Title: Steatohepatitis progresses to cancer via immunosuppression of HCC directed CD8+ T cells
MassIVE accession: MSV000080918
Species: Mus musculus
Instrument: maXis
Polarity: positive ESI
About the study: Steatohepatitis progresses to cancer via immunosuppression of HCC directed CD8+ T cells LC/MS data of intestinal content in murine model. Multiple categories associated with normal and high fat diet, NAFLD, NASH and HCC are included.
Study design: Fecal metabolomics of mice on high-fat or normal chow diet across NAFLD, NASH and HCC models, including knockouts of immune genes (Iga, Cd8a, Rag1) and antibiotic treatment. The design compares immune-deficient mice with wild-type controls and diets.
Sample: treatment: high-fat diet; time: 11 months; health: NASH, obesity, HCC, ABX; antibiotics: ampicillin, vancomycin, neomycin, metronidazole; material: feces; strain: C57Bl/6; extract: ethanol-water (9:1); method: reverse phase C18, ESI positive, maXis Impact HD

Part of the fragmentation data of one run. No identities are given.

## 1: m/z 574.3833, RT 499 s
>25%: 184.0749,572.3691,574.3875
5-25%: 100.1130,104.1084,107.0855,111.1220,124.9995,148.0027,185.0767,257.1949,263.1600,265.1808,367.3304,462.3250,524.3659,541.3804,557.3677,558.4025,559.4111,571.3563,572.8660

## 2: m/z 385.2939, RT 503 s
>25%: 385.2923
<5%: 85.1007,130.0521,135.1171,137.1323,153.0243,159.1227,173.1322,203.1816,209.1936,215.0746,225.0437,232.9890,259.1348,265.1868,277.1906,339.1948,367.2760,369.2649,383.1826,383.2998,383.3293

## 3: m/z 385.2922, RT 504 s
>25%: 385.2931
<5%: 81.0706,105.0683,107.0838,125.1284,130.1208,131.0014,136.1235,148.0596,149.1331,161.0606,161.1331,168.0941,195.1692,201.1687,241.1906,257.2198,271.2359,282.2734,289.2516,323.1162,383.2205

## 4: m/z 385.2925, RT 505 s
>25%: 385.2920
<5%: 81.0695,85.0312,103.0589,107.0857,135.1151,148.0582,215.1646,243.2081,244.0889,257.2005,289.2514,325.2318,326.3142,344.1616,355.2051,366.3054,366.6514,367.3226,368.3409,383.2196,383.2451

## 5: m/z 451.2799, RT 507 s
>25%: 85.0286,325.2732,326.2832
5-25%: 122.1072,124.1220,135.1174,175.1346,183.0458,189.1266,194.0843,201.0568,292.1942,311.1837,311.2570,313.2814,341.2902,359.3136,388.3406,417.3355,436.2724,448.3453,449.3536

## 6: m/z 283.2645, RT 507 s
>25%: 81.0658,97.0639,109.0991,121.1065,125.0954,133.0642,137.1410,141.1577,148.1233,152.1094,153.1250,157.1276,181.1564,190.9621,209.1947,214.1902,224.1103,237.1914,247.2347,248.9519,259.8914,263.2382

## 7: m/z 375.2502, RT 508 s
>25%: 375.2498
5-25%: 86.0968,117.0717,123.1183,129.0691,131.0741,135.0855,141.1267,197.1147,212.1292,244.1387,267.2157,295.1950,295.2300,339.1821,350.3713,359.2715,373.2567,373.2939,373.3188
<5%: 85.0288,144.1003

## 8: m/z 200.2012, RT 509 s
>25%: 200.2037
5-25%: 83.0857,84.0782,98.1022,177.9848,183.1749
<5%: 114.9697

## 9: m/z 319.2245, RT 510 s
>25%: 317.1972,319.2269
5-25%: 83.0594,87.0283,131.0007,205.1199,205.1564,242.0732,249.9469,256.0200,257.2871,258.0082,283.2790,286.2454,291.6804,300.3017

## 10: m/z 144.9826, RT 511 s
>25%: 121.9661,144.9838
5-25%: 100.9427,123.9646

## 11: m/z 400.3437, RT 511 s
>25%: 85.0291,400.3407
5-25%: 99.0829,144.1040,161.1346,197.1294,221.1890,277.2112,341.2617,344.1935,375.2001,398.2576,398.3257
<5%: 85.0999,97.1017,156.9766,157.0418,157.0803,162.9497,182.9212,237.9918,382.2870

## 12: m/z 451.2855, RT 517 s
>25%: 183.0412,325.2743
5-25%: 81.0675,85.0262,121.1031,127.0168,139.1105,155.0165,162.0202,251.2306,291.2155,326.2778,340.8162,388.2846,390.2536,393.2540,406.7466,412.3255,419.2671,433.2668,448.3463,449.2878

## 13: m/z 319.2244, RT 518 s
>25%: 187.1801,319.2287
5-25%: 80.9491,89.0372,105.0726,126.0891,133.0655,135.0763,145.1003,182.0856,187.0300,193.1008,204.1237,214.9449,230.1581,230.8665,238.2533,263.0880,278.9123,296.1356,316.0386,317.2155

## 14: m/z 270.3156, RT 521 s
>25%: 270.3182
5-25%: 85.1003,109.0996,163.1162,207.1820,253.2114
<5%: 93.0563,154.9421,167.0329,212.1280,230.1481

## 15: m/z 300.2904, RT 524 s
>25%: 300.2878
5-25%: 121.1021,131.0921,155.1416,189.1731,195.1211,221.2286,241.9518,277.1596,281.2003,282.2766,283.2667
<5%: 109.1001,119.0853,157.0981,181.1578,209.1860,252.2699,252.3156,253.2539,257.1400,276.0286

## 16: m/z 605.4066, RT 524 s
>25%: 165.0909
5-25%: 137.0943,166.0947,199.0194,205.1203,429.3681,430.3927,603.3912,605.4026

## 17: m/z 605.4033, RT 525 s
>25%: 165.0907
5-25%: 166.0914,199.0194,429.3756,430.3781,603.3851,603.4253
<5%: 602.3836

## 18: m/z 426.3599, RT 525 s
>25%: 165.0908,426.3584
5-25%: 85.0282,137.0984,367.2811,424.3410
<5%: 205.1207

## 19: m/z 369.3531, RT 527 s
>25%: 161.1306,309.2864,367.2831,369.3510
5-25%: 81.0666,85.0308,95.0850,105.0681,107.0872,116.0700,125.1342,147.1201,179.1828,203.1780,205.1969,217.1916,259.2411,287.2878,301.2852,323.1685,324.1362,329.2011

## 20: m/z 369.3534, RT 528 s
>25%: 309.2869,367.2832,369.3508
5-25%: 81.0709,95.0831,109.0997,119.0877,123.1181,131.0872,145.1021,149.0126,161.1305,175.1503,187.1524,189.1627,215.1743,219.1292,227.1138,243.2072,257.2275,270.1277,367.3737

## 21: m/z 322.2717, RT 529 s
>25%: 322.2749
5-25%: 93.0682,183.1227,186.2281
<5%: 97.1003,137.0572,167.0270,175.1526,247.2080,275.2055,284.1750,302.1229,303.2288,305.2482

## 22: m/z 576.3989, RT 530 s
>25%: 184.0741,576.4017
5-25%: 104.1088,126.0222,148.0051,155.0325,163.1512,221.1515,234.9418,305.1218,557.3724,557.4184,559.3888,573.3396,573.3750,573.4540,574.3734,574.4431
<5%: 185.0530,243.1394,511.2116,574.3269

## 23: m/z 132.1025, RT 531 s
>25%: 86.0955,132.1031
5-25%: 113.9651,115.0503,121.9662

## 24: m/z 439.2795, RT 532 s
>25%: 183.0395,313.2724
5-25%: 95.0854,98.9829,121.0944,124.1169,127.0136,155.0115,184.0459,199.1461,201.0510,264.0909,266.2930,284.2931,314.2794,339.2251,393.2382,401.3506,421.2767,422.2845,437.2942,439.2802

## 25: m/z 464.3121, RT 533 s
>25%: 155.0121,183.0428,292.3011,337.2736,339.2908,461.2657,464.3081
5-25%: 122.1046,127.0174,139.1139,248.2478,264.1983,293.3045,294.3152,295.3329,310.3063,338.2827,340.2937,445.3604,446.3154,462.2599,462.3281

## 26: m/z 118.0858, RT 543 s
>25%: 118.0873
5-25%: 105.5212

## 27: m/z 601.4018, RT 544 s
>25%: 121.1020,123.0793,124.9982,133.1028,149.1367,159.0785,165.0905,184.0759,185.1445,231.1134,308.3436,330.1394,341.3004,374.7560,407.3719,582.4211,583.3304,598.4453,599.3687,599.4419,601.4008
5-25%: 137.0902

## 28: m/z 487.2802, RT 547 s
>25%: 485.3238,487.2793
5-25%: 121.1017,129.0571,132.1045,148.9974,183.0386,339.2915,485.2443
<5%: 145.0503,151.1501,164.0360,268.1559,313.2769,337.2037,361.2786,379.2819,402.1144,447.2907,468.1807,484.3459,485.3916

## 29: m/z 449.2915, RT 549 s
>25%: 145.0294,177.0556
5-25%: 85.0284,155.0082,178.0563,183.0432,224.1730,325.2743,447.2953,447.3522
<5%: 133.0993,187.1496,201.0557,346.2813

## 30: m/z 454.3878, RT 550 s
>25%: 454.3853
5-25%: 85.0303,86.0325,96.9389,97.0642,132.1030,134.0638,149.1310,166.0541,197.0823,227.1651,245.2285,333.1663,336.2476,354.1073,395.3278,452.2057,452.3772
<5%: 178.0646,269.1888,325.1915,352.2825

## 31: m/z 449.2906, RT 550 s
>25%: 177.0541
5-25%: 121.1007,145.0282,155.0119,178.0598,183.0402,326.2820,431.3444,447.2749,447.3512
<5%: 99.0387,144.0906,147.0401,164.1108,219.2124,325.2765,347.3007

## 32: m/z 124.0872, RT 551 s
>25%: 124.0396,124.0873
5-25%: 123.0908,124.0638

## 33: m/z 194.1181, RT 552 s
>25%: 194.1200
5-25%: 135.0377,136.0520,151.9864,165.0271,167.0221,172.1176,178.0606

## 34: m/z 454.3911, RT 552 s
>25%: 85.0271,454.3875
5-25%: 109.1023,208.0098,221.2106,269.1768,284.1361,389.1277,396.3149,452.2673,452.3088,452.3717
<5%: 85.1005,188.0790,195.1789,201.0376,255.1365,297.2161,343.2411,371.2968,378.3007,419.3296

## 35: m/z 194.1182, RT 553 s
>25%: 194.1152
5-25%: 135.0416,177.0918
<5%: 84.0406

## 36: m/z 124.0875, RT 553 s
>25%: 124.0870
5-25%: 80.0465,122.0608

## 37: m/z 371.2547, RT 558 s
>25%: 371.2533
5-25%: 111.0810,121.0918,155.1515,160.0443,167.1707,175.1036,175.1531,207.1720,209.1553,217.0038,217.0320,241.0259,247.1617,263.2352,265.2503,276.0800,280.2672,287.0837,333.2805,337.2115,355.3028

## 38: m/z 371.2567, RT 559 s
>25%: 371.2525
5-25%: 86.0953,88.1105,93.0697,122.0718,123.1237,146.1022,183.0650,207.1081,208.2659,210.1234,241.1926,245.2392,246.2319,263.2360,271.1525,335.1734,342.2300,352.3480,355.2143,369.2616,369.3439

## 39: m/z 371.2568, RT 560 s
>25%: 371.2557
5-25%: 81.0706,83.0844,95.0862,109.0974,123.1181,126.1002,131.0890,141.0843,149.1356,154.1693,164.1128,165.1618,178.9786,263.2363,313.2035,325.1993,335.1644,356.0706,361.1511,369.2217,369.2652

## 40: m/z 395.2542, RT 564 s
>25%: 395.2531
5-25%: 81.0699,82.0744,98.9886,105.0695,117.0695,117.9800,121.1007,149.1335,155.0059,157.0983,177.1200,196.0616,197.1584,207.0706,221.2204,231.0673,291.0755,327.3129,335.1685,356.0983,360.2932

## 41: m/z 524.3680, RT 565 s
>25%: 184.0742,524.3688
5-25%: 88.0422,104.1068,341.3036,342.3064,508.2905,521.3275
<5%: 118.0883,173.1277,179.1143,185.0755,222.1308,239.0264,249.1939,267.1967,339.2836,352.7182,358.2327,360.3087,522.3543,522.4590

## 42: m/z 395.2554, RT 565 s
>25%: 395.2558
5-25%: 81.0694,86.1073,131.0801,145.1002,161.0952,163.1503,173.1227,252.1877,321.8547,359.2918,375.2914,377.2774,384.1997,393.2413,393.2805
<5%: 122.0227,144.0774,197.1348,199.1503,356.2695,381.3124

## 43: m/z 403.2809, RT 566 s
>25%: 401.2655,403.2774
5-25%: 81.0350,95.0821,118.0731,171.1193,183.1791,197.1313,225.1724,227.1420,300.1233,323.2310,327.2674,365.3331,383.3373,384.3155,400.3393,400.7252,401.3349
<5%: 133.0954,187.1484,365.2553

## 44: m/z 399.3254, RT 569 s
>25%: 263.2328,399.3227
5-25%: 81.0675,93.0691,104.0570,127.1145,135.1164,143.0869,145.1030,147.1093,160.0465,163.1354,171.1170,176.1151,243.0978,259.0532,273.1874,299.2409,300.2124,381.3170,383.3055,397.2901

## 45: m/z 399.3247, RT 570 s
>25%: 397.2622,399.3286
5-25%: 83.0902,105.0740,127.1145,144.1039,145.1003,147.1152,149.1349,163.1146,179.1318,185.1294,189.1286,215.1761,223.1980,263.2348,275.0302,298.2444,350.7521,379.3325,383.2072,397.3519

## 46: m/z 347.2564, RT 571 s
>25%: 345.2308,347.2538
5-25%: 93.0742,95.0829,111.0821,117.0724,136.0201,149.1033,154.1104,160.0449,275.1550,309.1152,327.1615,329.2570,331.1853,333.2954,339.2270
<5%: 136.1177,238.2124,289.0645,314.2693,331.0860

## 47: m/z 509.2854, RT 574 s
>25%: 509.2873
<5%: 79.0556,114.8811,124.9965,234.0884,237.2180,249.7780,251.2067,265.1829,327.2879,349.2395,349.2789,373.2108,376.2095,399.3329,430.2257,457.2961,475.3904,491.3672,506.2398,506.3552,507.3671

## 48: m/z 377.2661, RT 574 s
>25%: 377.2632
5-25%: 119.0844,142.0484,153.0981,155.0094
<5%: 97.0956,102.0590,121.0324,129.0884,145.1055,173.0241,189.1726,223.9060,244.1474,264.1244,269.2247,279.0342,339.2198,340.2881,357.7537,375.2257,375.2643

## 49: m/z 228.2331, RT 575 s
>25%: 228.2328
5-25%: 84.0819,151.1478,164.9838
<5%: 81.0698,83.0825,90.9717,95.0860,134.9740,151.0441,159.9738,163.9438

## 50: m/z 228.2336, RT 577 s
>25%: 228.2338
5-25%: 84.0803,92.0557,109.1019,121.0957,166.9831,196.2035,198.1057
<5%: 79.0538,118.0810,149.0713,175.1208

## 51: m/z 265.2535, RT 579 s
>25%: 265.2550
5-25%: 95.0865,105.0717,107.0848,121.1060,135.1182,163.1572,182.9925,191.1809,215.1144,222.2178,257.0834
<5%: 97.1005,120.9581,169.9854

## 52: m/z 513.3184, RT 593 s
>25%: 513.3197
5-25%: 234.0865,235.0923
<5%: 175.0705,233.0836,301.2148,462.2646,511.3159,511.3431

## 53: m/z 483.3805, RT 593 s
>25%: 483.3768
5-25%: 481.3628
<5%: 101.0697,149.0007,153.0500,183.0423,197.0873,200.1513,314.1401,322.1924,346.3140,355.2552,383.3312,406.2927,425.2690,440.3763,454.3723,463.1391,480.2823,480.3519,480.4091,481.3025

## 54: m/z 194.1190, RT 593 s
>25%: 135.0435,194.1192
5-25%: 135.0816
<5%: 137.0945

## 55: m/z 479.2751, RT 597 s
>25%: 479.2767
5-25%: 477.3582,477.3962
<5%: 116.0724,159.1142,173.1012,181.1080,183.0547,216.1352,219.1453,231.1799,235.2016,263.1931,272.9475,340.2028,353.3026,387.2812,437.4494,441.3615,460.3785,461.3922,464.2789

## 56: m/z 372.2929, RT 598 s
>25%: 372.2959
5-25%: 163.1514,268.3027,326.2909
<5%: 87.0282,97.1006,123.1169,134.0255,176.9808,199.1508,221.1488,240.2751,245.0395,247.2399,267.1245,268.7728,269.3063,271.1916,291.1939,318.2455,345.2505,356.2628

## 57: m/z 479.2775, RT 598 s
>25%: 477.3888,479.2748
5-25%: 144.1028,149.1331,167.1451,260.1693,353.3095,441.3594,444.3947,459.3619,462.4094,477.2580,477.3026
<5%: 150.1393,177.0464,190.1006,201.8882,307.2508,327.2362,334.3115,341.2802,458.3307

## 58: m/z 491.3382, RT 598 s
>25%: 279.2328,489.2982,489.3528
5-25%: 81.0692,86.0958,109.0949,123.1181,127.1103,132.1013,159.1217,172.1210,184.0707,187.1557,191.1441,195.1412,207.1360,239.1201,241.2196,280.2402,473.3230,474.3680,488.3747

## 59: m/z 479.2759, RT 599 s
>25%: 479.2753
5-25%: 133.1004,145.0275,177.0516,177.1280,201.0212,231.1736,245.1883,339.2917,441.3676,449.1830,461.4181,477.3025,477.3539
<5%: 149.1605,227.1485,299.2646,339.2690,375.3368,383.3205,459.3625,462.4007

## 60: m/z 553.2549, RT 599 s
>25%: 553.2552
5-25%: 83.0890,95.0851,118.0642,120.0870,121.0295,171.1488,184.0740,185.0844,304.2448,312.2486,332.1923,385.2475,424.4892,425.3350,509.3582,532.3603,533.3682,540.4355,550.3802,551.2612,551.3723
